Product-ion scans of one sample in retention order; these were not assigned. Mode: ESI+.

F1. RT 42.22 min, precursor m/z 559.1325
m/z 225.0594   1; 226.0561   1; 357.0632   1; 559.1274   100

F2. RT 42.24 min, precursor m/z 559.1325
m/z 158.9656   1; 216.9375   1; 225.0574   2; 226.9648   1; 300.0585   1; 301.1632   1; 304.1450   1; 353.2589   1; 357.0652   1; 358.0684   1; 359.0683   1; 516.5098   1; 539.4764   1; 559.1271   100

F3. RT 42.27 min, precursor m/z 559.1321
m/z 141.1119   1; 200.1769   1; 223.0668   2; 224.0685   2; 225.0440   2; 268.9772   1; 284.0598   1; 309.1763   2; 340.1657   1; 355.1524   2; 357.0682   2; 556.4038   1; 557.4417   1; 559.1274   100

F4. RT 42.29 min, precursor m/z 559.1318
m/z 158.9678   3; 173.1246   4; 223.0578   7; 224.0601   2; 226.0473   5; 273.1874   3; 285.0058   3; 286.3131   3; 321.1531   4; 357.0718   5; 423.2174   4; 429.0253   3; 538.5533   3; 559.1262   100

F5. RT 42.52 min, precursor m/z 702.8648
m/z 158.9636   12; 172.1210   2; 226.9521   100; 228.9532   5; 294.9403   26; 295.9529   3; 362.9307   18; 363.9403   4; 366.9122   2; 374.2037   2; 380.9380   2; 430.9178   12; 440.1978   2; 569.3192   4

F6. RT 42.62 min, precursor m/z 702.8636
m/z 158.9641   17; 161.0231   3; 226.9514   100; 227.9556   5; 228.9584   8; 294.9395   19; 357.0681   3; 362.9284   28; 363.9305   4; 378.9065   3; 430.9139   8; 498.9084   3; 634.4658   3; 665.5699   3

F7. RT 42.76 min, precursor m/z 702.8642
m/z 158.9645   24; 226.9510   100; 227.9549   5; 294.9395   9; 362.9269   24; 381.1880   2; 389.3017   2; 430.9188   6; 433.1399   2; 566.9114   2; 569.3000   2; 659.2734   5; 665.5721   2; 700.5327   2

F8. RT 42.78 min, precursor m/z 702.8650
m/z 137.1121   2; 158.9655   17; 218.8733   3; 226.9518   100; 227.9567   8; 292.9658   3; 294.9397   21; 335.2245   3; 362.9273   20; 362.9711   3; 363.9377   3; 429.3042   3; 430.9079   5; 566.8675   4

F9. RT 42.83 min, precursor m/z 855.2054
m/z 139.0397   4; 184.0721   5; 242.9233   14; 243.9418   5; 299.0697   5; 356.0718   5; 371.1035   7; 372.0980   10; 373.1156   5; 430.9072   5; 447.1114   5; 447.9115   5; 514.8821   8; 855.2068   100

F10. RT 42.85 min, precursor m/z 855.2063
m/z 184.0703   10; 226.9512   14; 299.0728   4; 300.0629   5; 356.0695   4; 357.0652   6; 362.9171   7; 371.1034   6; 373.1000   7; 378.8999   7; 430.9192   4; 839.6089   4; 853.1721   5; 855.2030   100

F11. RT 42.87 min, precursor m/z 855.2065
m/z 226.9508   13; 242.9252   4; 299.0657   3; 355.0724   5; 356.0672   7; 357.0597   4; 358.0693   6; 362.9265   6; 373.0955   9; 430.0809   4; 445.1228   7; 446.8838   4; 447.1091   6; 855.2026   100

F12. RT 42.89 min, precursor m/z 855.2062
m/z 184.0728   3; 226.9519   9; 242.9246   8; 310.9131   4; 355.0703   4; 357.0662   5; 361.0209   4; 371.1003   4; 372.1104   6; 429.0830   4; 430.9127   3; 431.0910   6; 446.8874   4; 855.2059   100

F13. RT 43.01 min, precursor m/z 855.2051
m/z 184.0736   3; 226.9523   3; 242.9272   2; 355.0694   4; 356.0711   5; 357.0701   6; 358.0685   2; 371.0997   4; 373.1018   3; 374.0964   3; 429.0901   4; 431.0854   4; 446.1198   3; 855.2064   100

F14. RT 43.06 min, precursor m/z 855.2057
m/z 223.0634   2; 355.0720   4; 356.0697   2; 357.0667   3; 362.9261   2; 371.0998   4; 372.0985   3; 373.0979   4; 374.1017   2; 429.0894   1; 430.9188   2; 446.1175   2; 447.1160   2; 855.2046   100

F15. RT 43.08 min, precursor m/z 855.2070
m/z 226.9538   2; 299.0643   2; 355.0704   6; 357.0671   2; 361.0228   2; 371.0988   6; 372.0987   2; 373.0974   3; 429.0890   2; 445.1221   2; 446.8900   2; 447.1125   2; 853.1527   2; 855.2051   100

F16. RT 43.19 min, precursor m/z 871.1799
m/z 158.9652   17; 159.9693   13; 226.9504   44; 294.9366   17; 359.0545   13; 362.9237   24; 430.9142   16; 433.0764   23; 467.0992   21; 541.1321   12; 566.8961   15; 634.8731   31; 838.8433   14; 871.1763   100

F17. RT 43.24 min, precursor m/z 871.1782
m/z 158.9658   11; 226.9514   24; 227.9551   9; 242.9262   7; 341.0155   6; 359.0564   11; 413.2773   6; 430.9059   9; 498.9013   7; 541.1152   19; 595.3427   6; 737.2131   6; 770.8614   7; 871.1765   100

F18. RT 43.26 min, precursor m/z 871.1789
m/z 158.9623   15; 226.9526   24; 359.0505   12; 362.9205   11; 430.9140   7; 433.0667   13; 447.8916   6; 464.9079   6; 467.1015   13; 498.8977   9; 541.1151   18; 771.9161   6; 838.8392   8; 871.1752   100

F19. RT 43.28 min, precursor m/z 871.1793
m/z 158.9641   16; 226.9516   29; 295.9435   8; 359.0537   21; 362.9271   8; 430.9104   25; 431.9030   8; 433.0751   23; 467.1021   10; 541.1208   33; 566.8849   17; 702.8695   10; 864.6836   9; 871.1747   100

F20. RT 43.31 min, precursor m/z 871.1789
m/z 90.9803   9; 226.9521   29; 294.9430   10; 359.0606   22; 375.1170   9; 430.9169   12; 433.0705   16; 446.8738   8; 447.1050   9; 467.1050   14; 499.9189   8; 541.1186   22; 615.1093   8; 871.1754   100

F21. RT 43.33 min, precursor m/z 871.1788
m/z 137.0071   8; 226.9514   32; 294.9353   8; 354.8940   9; 359.0545   23; 362.9316   9; 430.9144   13; 433.0778   23; 467.1057   13; 541.1223   12; 615.1323   12; 634.8569   10; 771.3969   8; 871.1808   100

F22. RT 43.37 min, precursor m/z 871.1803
m/z 158.9658   7; 184.0750   16; 226.9545   16; 294.9071   9; 359.0554   19; 362.9254   7; 430.9098   15; 433.0721   18; 433.7106   8; 541.1199   44; 557.0639   9; 703.8619   7; 802.0923   10; 871.1771   100

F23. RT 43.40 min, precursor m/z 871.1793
m/z 158.9641   14; 213.0755   6; 226.9493   25; 227.9610   6; 359.0525   7; 362.9276   12; 429.1140   6; 433.0767   6; 467.1057   6; 498.9078   11; 541.1218   17; 566.8847   8; 634.8767   7; 871.1781   100

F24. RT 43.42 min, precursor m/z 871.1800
m/z 226.9512   13; 259.0508   6; 293.9109   6; 294.9370   5; 359.0585   5; 362.9241   6; 430.9129   7; 433.0746   15; 498.9009   9; 541.1176   15; 615.1230   7; 617.2414   6; 871.1755   100

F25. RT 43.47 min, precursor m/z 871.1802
m/z 226.9492   14; 308.1161   6; 359.0580   23; 362.9209   14; 371.1033   6; 430.9135   12; 433.0732   17; 467.1013   20; 535.1329   6; 541.1169   15; 566.8864   6; 615.1397   8; 702.8598   7; 871.1749   100

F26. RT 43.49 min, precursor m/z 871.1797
m/z 158.9649   7; 226.9528   14; 294.9549   7; 352.8889   5; 359.0548   22; 362.9261   11; 377.0758   6; 430.9135   9; 433.0767   11; 467.0936   20; 498.9019   7; 499.9067   7; 541.1211   24; 871.1805   100

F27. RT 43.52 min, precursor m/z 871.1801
m/z 158.9633   16; 184.0831   6; 226.9517   18; 242.9306   5; 359.0565   16; 362.9337   12; 420.8831   5; 430.9143   7; 433.0749   17; 463.0876   5; 467.1086   10; 541.1150   20; 838.8367   5; 871.1792   100

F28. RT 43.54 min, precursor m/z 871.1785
m/z 158.9639   13; 226.9531   16; 294.9419   8; 359.0587   26; 362.9104   17; 375.7610   8; 413.3264   7; 430.9127   14; 433.0717   27; 467.0987   10; 541.1165   41; 615.1430   12; 634.8760   8; 871.1818   100

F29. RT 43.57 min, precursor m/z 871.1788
m/z 90.9825   5; 129.9872   6; 158.9646   10; 221.1800   5; 226.9533   22; 242.9343   5; 359.0628   17; 362.9278   17; 430.9193   6; 433.0781   9; 467.1016   6; 541.1211   14; 771.9071   6; 871.1786   100

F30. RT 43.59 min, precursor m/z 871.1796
m/z 158.9663   11; 159.9674   6; 226.9538   32; 294.9423   6; 359.0556   13; 362.9346   6; 430.9179   8; 433.0777   16; 467.1095   9; 498.9077   9; 500.9171   7; 541.1273   30; 615.1955   6; 871.1802   100

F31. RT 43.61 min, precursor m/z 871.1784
m/z 158.9657   5; 226.9530   25; 270.9778   9; 355.0702   9; 359.0526   18; 362.9310   14; 430.9224   9; 433.0692   13; 467.1056   8; 498.9098   7; 541.1216   20; 615.1448   12; 702.8530   6; 871.1853   100

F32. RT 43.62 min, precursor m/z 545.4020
m/z 135.0010   6; 157.0810   2; 161.0230   3; 193.0540   5; 194.0544   2; 203.0391   3; 206.0106   2; 209.0501   8; 211.0600   2; 293.1383   3; 294.1422   3; 295.1545   5; 470.8326   3; 545.4037   100

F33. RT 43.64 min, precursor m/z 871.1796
m/z 90.9788   6; 137.0031   5; 158.9681   9; 199.0945   5; 226.9546   24; 294.9378   10; 359.0567   12; 362.9261   12; 433.0731   11; 460.9184   5; 465.2271   8; 467.1039   7; 541.1252   25; 871.1813   100

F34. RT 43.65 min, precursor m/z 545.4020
m/z 135.0036   9; 158.9681   3; 193.0546   6; 195.0443   3; 207.9930   3; 209.0471   17; 277.1483   3; 293.1465   4; 339.1578   3; 342.7964   4; 345.2452   4; 441.3194   4; 503.5331   4; 545.4034   100

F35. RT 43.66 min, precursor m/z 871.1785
m/z 158.9624   5; 226.9526   20; 228.9589   5; 327.0936   6; 359.0559   22; 362.9293   8; 430.9125   12; 431.9402   5; 433.0756   15; 467.1001   9; 498.8921   8; 541.1190   22; 615.1547   9; 871.1771   100

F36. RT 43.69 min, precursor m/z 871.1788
m/z 158.9637   5; 226.9513   17; 227.9524   6; 265.9614   5; 294.9361   9; 359.0529   12; 429.2836   6; 430.9093   5; 433.0701   12; 467.1134   7; 498.9044   6; 541.1240   10; 702.8640   7; 871.1824   100

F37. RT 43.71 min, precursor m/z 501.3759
m/z 90.9763   2; 158.9653   31; 159.9709   3; 159.9885   1; 160.9696   2; 171.0172   2; 226.9528   13; 294.9501   2; 301.2127   1; 372.2265   1; 437.2352   2; 499.2374   1; 499.3694   2; 501.3818   100

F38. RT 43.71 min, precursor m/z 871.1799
m/z 158.9657   11; 226.9527   16; 356.0559   7; 359.0608   12; 362.9333   14; 430.9215   11; 433.0801   15; 467.1026   13; 498.8988   8; 541.1257   17; 566.8801   10; 770.8553   13; 868.2450   7; 871.1872   100

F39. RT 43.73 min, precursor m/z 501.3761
m/z 90.9753   2; 121.0171   1; 158.9661   26; 159.0375   1; 159.9727   2; 160.9817   2; 226.9538   13; 227.9616   2; 294.9521   2; 437.2317   1; 441.3325   1; 499.3693   1; 501.3824   100

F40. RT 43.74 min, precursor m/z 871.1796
m/z 158.9648   5; 184.0750   6; 226.9543   12; 265.9715   6; 359.0655   14; 362.9309   9; 419.0068   5; 430.9249   12; 433.0835   11; 461.9185   5; 467.1114   10; 541.1239   26; 566.9052   12; 871.1885   100

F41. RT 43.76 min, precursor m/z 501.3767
m/z 90.9777   2; 158.9673   42; 159.9693   3; 176.0287   2; 226.9554   18; 227.9587   2; 306.1627   1; 332.1819   2; 369.1890   1; 437.2155   1; 459.2008   2; 466.3227   2; 498.4229   1; 501.3834   100

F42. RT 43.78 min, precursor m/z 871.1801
m/z 135.0013   23; 158.9649   22; 226.9543   100; 250.1844   25; 294.9413   47; 359.0634   53; 430.9196   49; 433.0865   67; 447.8951   24; 467.1109   38; 498.9220   34; 541.1321   74; 566.8961   35; 615.1621   24

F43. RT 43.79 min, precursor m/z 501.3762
m/z 150.0558   5; 153.0056   6; 158.9667   100; 159.9703   12; 161.0219   11; 226.9571   41; 294.9418   5; 371.0638   6; 437.2431   15; 441.3502   5; 457.4390   5; 499.3230   5; 499.3624   12

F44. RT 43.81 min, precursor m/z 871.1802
m/z 158.9678   8; 214.1868   8; 226.9556   46; 247.0307   8; 294.9451   15; 359.0588   24; 430.9273   38; 433.0858   29; 467.1049   13; 498.9038   23; 541.1262   12; 566.8860   9; 634.8891   14; 871.1929   100

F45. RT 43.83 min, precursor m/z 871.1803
m/z 198.9797   6; 226.9544   45; 294.9449   8; 299.0833   6; 328.9979   6; 359.0657   12; 362.9275   16; 373.1129   8; 433.0858   21; 467.1163   9; 541.1325   16; 634.8860   6; 702.8657   8; 871.1932   100

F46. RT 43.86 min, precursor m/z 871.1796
m/z 158.9677   26; 161.0176   23; 217.0950   24; 226.9569   100; 227.9533   22; 239.0981   22; 255.0040   20; 294.9384   40; 325.0315   22; 362.9330   38; 430.9256   21; 467.1102   28; 541.1313   96; 566.8929   21

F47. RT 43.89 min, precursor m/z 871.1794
m/z 158.9683   39; 226.9543   100; 294.9411   65; 359.0630   57; 362.9288   61; 430.9237   37; 433.0784   55; 498.8909   18; 541.1307   66; 638.0984   24; 692.8643   24; 702.8719   30; 770.8488   35; 796.9939   33

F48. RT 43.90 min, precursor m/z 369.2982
m/z 167.0519   6; 324.3184   5; 369.3012   100

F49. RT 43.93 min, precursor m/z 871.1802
m/z 226.9525   29; 265.9731   8; 329.0269   7; 359.0666   17; 362.9271   20; 377.0715   8; 430.9136   15; 433.0798   18; 467.1011   15; 498.9002   14; 514.8872   8; 541.1218   36; 702.8684   10; 871.1886   100

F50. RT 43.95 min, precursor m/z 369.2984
m/z 285.0022   7; 288.7573   8; 325.3192   12; 337.2348   7; 365.2300   7; 369.3003   100

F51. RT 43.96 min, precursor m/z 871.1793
m/z 158.9652   9; 226.9520   16; 242.9331   4; 294.9450   5; 359.0575   6; 362.9235   7; 430.9200   9; 433.0812   13; 465.8971   4; 467.1087   5; 498.9021   7; 532.8616   5; 541.1204   10; 871.1791   100

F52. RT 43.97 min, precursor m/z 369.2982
m/z 138.0311   7; 267.0036   9; 275.3200   7; 324.3317   9; 353.2896   8; 369.2990   100

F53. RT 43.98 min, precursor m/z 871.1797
m/z 158.9694   10; 226.9504   15; 242.9311   6; 294.9417   11; 359.0604   7; 362.9286   10; 430.9109   9; 433.0742   10; 467.0903   10; 498.9036   13; 566.8790   8; 634.8815   10; 770.8781   10; 871.1841   100

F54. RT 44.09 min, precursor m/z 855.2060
m/z 223.0639   1; 226.9490   2; 355.0690   4; 356.0749   2; 357.0674   3; 371.1071   1; 373.1001   3; 378.8992   1; 417.0312   2; 430.0944   2; 432.0834   1; 446.1143   2; 447.1165   1; 855.2058   100

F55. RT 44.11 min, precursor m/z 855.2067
m/z 184.0725   3; 226.9504   3; 355.0667   5; 356.0709   2; 357.0629   3; 362.9243   2; 371.0983   4; 372.1005   4; 373.0937   5; 429.0880   2; 430.0908   2; 430.9162   2; 431.0844   3; 855.1981   100

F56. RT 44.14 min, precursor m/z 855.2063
m/z 184.0717   2; 223.0683   2; 226.9495   3; 297.0817   2; 355.0654   3; 356.0688   3; 362.9306   3; 371.1013   3; 372.0997   3; 373.0945   3; 430.0811   2; 430.9028   2; 431.0760   2; 855.2025   100

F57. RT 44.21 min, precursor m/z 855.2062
m/z 184.0755   3; 223.0674   3; 226.9542   5; 299.0666   3; 355.0733   3; 356.0774   3; 357.0735   7; 359.0285   2; 371.1030   5; 372.1059   3; 373.1017   5; 429.0866   2; 430.9155   3; 855.2114   100

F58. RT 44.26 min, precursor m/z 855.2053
m/z 184.0750   7; 223.0607   4; 226.9555   4; 355.0712   5; 356.0679   5; 357.0713   4; 362.9337   4; 371.1039   6; 372.1052   4; 430.9199   3; 432.0830   5; 441.2831   3; 446.8837   4; 855.2113   100

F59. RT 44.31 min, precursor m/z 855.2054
m/z 226.9519   8; 242.9207   4; 299.0722   4; 310.9141   4; 355.0721   6; 356.0651   4; 357.0717   6; 361.0279   4; 371.0996   7; 372.1064   4; 378.9067   4; 379.9126   5; 430.9164   9; 855.2075   100

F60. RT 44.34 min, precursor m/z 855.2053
m/z 184.0737   11; 226.9501   6; 242.9283   6; 294.9341   6; 355.0713   9; 356.0673   9; 362.9235   5; 372.0972   8; 373.0999   13; 430.9244   6; 445.1162   8; 446.1229   9; 447.0999   8; 855.2048   100

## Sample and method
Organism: Pseudomonas aeruginosa
MS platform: maXis
Preparation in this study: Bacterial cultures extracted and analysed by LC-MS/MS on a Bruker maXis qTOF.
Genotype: phzF2 transposon insertion mutant
Strain: PAO1 phzF2 transposon mutant
Dataset: Paeruginosa PAO1 - PhzF2 metabolomics
